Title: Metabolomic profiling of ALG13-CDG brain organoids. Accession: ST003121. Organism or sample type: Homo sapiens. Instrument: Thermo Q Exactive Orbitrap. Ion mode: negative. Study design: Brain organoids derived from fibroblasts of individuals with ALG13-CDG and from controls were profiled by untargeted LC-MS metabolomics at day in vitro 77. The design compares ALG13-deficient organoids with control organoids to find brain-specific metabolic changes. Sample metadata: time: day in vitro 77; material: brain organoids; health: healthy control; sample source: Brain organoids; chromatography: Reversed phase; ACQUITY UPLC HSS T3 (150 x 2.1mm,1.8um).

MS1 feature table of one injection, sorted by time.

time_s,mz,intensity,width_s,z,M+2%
1447,225.113,4.2e5,22,-,-
1447,242.146,9.9e5,7,-,-
1447,275.205,6.1e5,11,-,-
1447,98.061,4.3e5,28,-,-
1448,208.134,3.0e6,14,1,-
1448,208.098,1.1e6,16,-,-
1448,223.095,1.0e6,11,-,-
1448,242.149,4.3e5,7,-,-
1448,443.385,5.3e5,11,-,-
1449,294.170,3.0e6,11,1,-
1449,251.132,1.3e6,12,-,-
1449,494.334,8.2e5,10,-,-
1450,274.202,3.8e6,12,-,-
1450,209.067,3.1e6,47,-,-
1450,223.145,2.4e6,11,1,-
1450,142.124,2.3e6,12,-,-
1450,255.072,8.2e5,49,-,-
1450,241.156,7.4e5,17,-,-
1450,297.218,6.1e5,14,-,-
1450,113.022,5.6e5,53,-,-
1451,328.212,1.9e6,12,1,-
1451,270.207,1.2e6,10,1,-
1452,268.192,2.0e6,14,-,-
1452,330.228,1.9e6,10,1,-
1452,337.285,1.1e6,46,1,-
1452,397.307,7.9e5,43,1,-
1452,344.207,6.9e5,25,-,-
1452,316.212,4.8e5,39,-,-
1452,300.217,4.2e5,14,-,-
1452,385.306,3.2e6,11,1,-
1452,270.088,1.6e6,48,-,-
1452,358.223,7.1e5,92,-,-
1453,73.030,1.2e7,3,-,-
1453,223.083,4.6e5,49,-,-
1453,298.202,5.9e6,11,1,-
1454,271.085,1.1e6,45,-,-
1454,190.124,5.1e5,9,-,-
1455,511.412,6.3e5,7,-,-
1456,302.197,2.1e6,9,1,-
1456,552.438,5.2e5,9,-,-
